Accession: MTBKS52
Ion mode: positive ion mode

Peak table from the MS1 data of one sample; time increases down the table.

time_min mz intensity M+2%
14.67 157.079 2.7e1 -
14.67 504.438 2.3e1 -
14.68 140.989 3.5e1 -
14.68 604.566 3.1e1 -
14.68 622.608 2.4e1 -
14.68 165.983 2.0e1 -
14.69 492.441 2.6e1 -
14.69 486.270 1.7e1 -
14.69 593.565 1.7e1 -
14.70 223.983 2.9e1 -
14.70 496.470 2.8e1 -
14.70 636.275 2.1e1 -
14.70 646.625 2.0e1 -
14.71 494.454 3.5e1 -
14.71 482.453 2.9e1 -
14.71 506.459 3.7e1 -
14.71 304.967 3.2e1 -
14.71 731.414 1.9e1 -
14.72 548.499 3.2e1 -
14.72 534.481 2.9e1 -
14.72 580.199 2.4e1 -
14.72 579.551 2.4e1 -
14.73 145.951 2.3e1 -
14.73 641.131 1.8e1 -
14.73 662.637 1.7e1 -
14.74 536.505 3.5e1 -
14.74 480.450 3.2e1 -
14.74 452.411 1.8e1 -
14.74 239.236 1.4e1 -
14.75 580.565 3.4e1 -
14.75 510.489 3.3e1 -
14.75 532.466 3.2e1 -
14.75 481.460 1.8e1 -
14.75 544.477 1.7e1 -
14.76 991.518 3.2e1 -
14.76 551.517 1.8e1 -
14.76 516.430 1.8e1 -
14.76 485.280 6.7e1 -
14.76 449.251 5.9e1 -
14.76 508.470 3.4e1 -
14.76 564.532 3.3e1 -
14.76 545.377 2.2e1 -
14.76 577.526 1.7e1 -
14.77 529.240 6.2e1 -
14.77 520.468 3.8e1 -
14.77 576.541 3.0e1 -
14.77 540.537 2.7e1 -
14.77 608.602 2.5e1 -
14.77 563.509 1.4e1 -
14.78 552.536 3.0e1 -
14.78 482.460 3.0e1 -
14.78 596.591 2.7e1 -
14.78 609.179 2.3e1 -
14.79 311.255 2.5e1 -
14.79 646.613 2.1e1 -
14.79 591.546 1.9e1 -
14.80 302.970 6.5e1 -
14.80 632.593 2.7e1 -
14.80 547.494 1.9e1 -
14.80 110.013 1.5e1 -
14.81 543.191 5.2e1 -
14.81 532.482 2.9e1 -
14.81 572.491 2.6e1 -
14.81 239.228 2.3e1 -
14.81 284.905 2.1e1 -
14.82 522.483 3.9e1 -
14.82 594.589 3.2e1 -
14.82 101.069 2.9e1 -
14.82 113.009 2.8e1 -
14.82 969.548 2.0e1 -
14.82 291.604 1.9e1 -
14.82 684.137 1.8e1 -
14.82 624.621 2.4e1 -
14.82 581.564 2.2e1 -
14.82 454.426 2.1e1 -
14.82 165.987 1.8e1 -
14.82 561.504 1.7e1 -
14.82 464.421 1.4e1 -
14.83 509.274 2.6e1 -
14.83 315.270 1.6e1 -
14.84 579.543 2.0e1 -
14.84 527.507 1.6e1 -
14.85 606.577 4.2e1 -
14.85 492.443 3.5e1 -
14.85 540.528 2.7e1 -
14.85 523.490 2.2e1 -
14.86 449.256 5.4e1 -
14.86 524.499 3.5e1 -
14.86 554.546 3.1e1 -
14.87 592.565 3.9e1 -
14.87 482.452 3.4e1 -
14.87 636.620 3.1e1 -
14.87 518.457 2.7e1 -
14.87 664.647 1.8e1 -
14.87 352.171 1.8e1 -
14.87 530.249 1.4e1 -
14.87 536.507 4.5e1 -
14.87 607.580 2.7e1 -
14.87 577.536 2.4e1 -
14.87 551.519 2.3e1 -
14.87 567.553 2.0e1 -
14.88 548.498 4.4e1 -
14.88 223.984 3.7e1 -
14.88 142.988 2.6e1 -
14.88 676.656 2.2e1 -
14.88 470.461 2.0e1 -
14.88 588.527 2.0e1 -
14.88 642.590 1.6e1 -
14.89 575.514 2.2e1 -
14.89 544.192 1.6e1 -
14.90 602.545 2.6e1 -
14.90 658.612 2.0e1 -
14.90 497.466 2.0e1 -
14.90 256.901 1.5e1 -
14.91 510.481 4.8e1 -
14.91 538.518 4.8e1 -
14.91 646.623 3.0e1 -
14.91 574.512 2.7e1 -
14.92 302.969 5.7e1 -
14.92 140.991 5.6e1 -
14.92 496.469 4.5e1 -
14.92 530.467 2.3e1 -
14.92 765.457 2.0e1 -
14.92 682.144 1.6e1 -
14.92 468.275 1.5e1 -
14.93 630.582 3.5e1 -
14.93 101.067 3.5e1 -
14.93 618.588 3.4e1 -
14.93 660.626 2.8e1 -
14.93 628.580 2.2e1 -
14.93 623.627 2.2e1 -
14.93 651.648 1.9e1 -
14.93 674.622 1.6e1 -
14.93 291.608 1.9e1 -
14.93 465.242 1.6e1 -
14.94 529.234 6.8e1 -
14.94 302.973 5.1e1 -
14.94 457.339 3.6e1 -
14.94 588.541 2.9e1 -
14.94 537.498 2.5e1 -
14.94 539.525 2.0e1 -
14.94 595.565 1.9e1 -
14.94 563.518 1.8e1 -
14.95 537.510 2.8e1 -
14.95 637.612 2.4e1 -
14.95 539.517 2.4e1 -
14.95 469.444 1.9e1 -
14.96 243.880 6.9e1 -
14.96 142.983 3.2e1 -
14.96 505.238 2.9e1 -
14.97 506.462 4.5e1 -
14.97 223.979 3.7e1 -
14.97 449.257 3.6e1 -
14.97 610.617 3.1e1 -
14.97 646.613 2.9e1 -
14.97 511.489 2.6e1 -
14.97 551.525 2.0e1 -
14.97 499.501 1.5e1 -
14.98 485.277 5.0e1 -
14.98 608.587 3.2e1 -
14.98 484.474 2.3e1 -
14.98 565.547 2.2e1 -
14.98 493.453 2.0e1 -
14.98 182.956 6.1e1 -
14.98 536.504 5.1e1 -
14.98 606.580 4.4e1 -
14.98 572.500 3.6e1 -
14.98 622.613 3.6e1 -
14.98 602.538 3.3e1 -
14.98 638.628 2.8e1 -
14.98 478.429 2.7e1 -
14.98 633.603 2.2e1 -
14.98 597.605 1.6e1 -
14.99 496.480 4.7e1 -
14.99 467.256 3.9e1 -
14.99 692.664 2.0e1 -
15.00 566.552 5.3e1 -
15.00 631.590 2.3e1 -
15.00 584.488 1.5e1 -
15.01 529.245 6.1e1 -
15.01 658.617 2.3e1 -
15.01 101.506 2.1e1 -
15.01 589.539 1.8e1 -
15.02 337.158 6.4e1 -
15.02 376.309 5.8e1 -
15.02 554.542 4.2e1 -
15.02 648.625 3.7e1 -
15.02 656.579 2.3e1 -
15.02 509.259 2.1e1 -
15.03 594.574 4.9e1 -
15.03 506.452 4.3e1 -
15.03 676.659 2.8e1 -
15.03 483.453 2.4e1 -
15.03 617.557 2.3e1 -
15.03 555.554 2.2e1 -
15.03 493.436 1.7e1 -
15.04 634.602 4.0e1 -
15.04 336.315 2.6e1 -
15.04 586.509 2.4e1 -
15.04 605.578 2.7e1 -
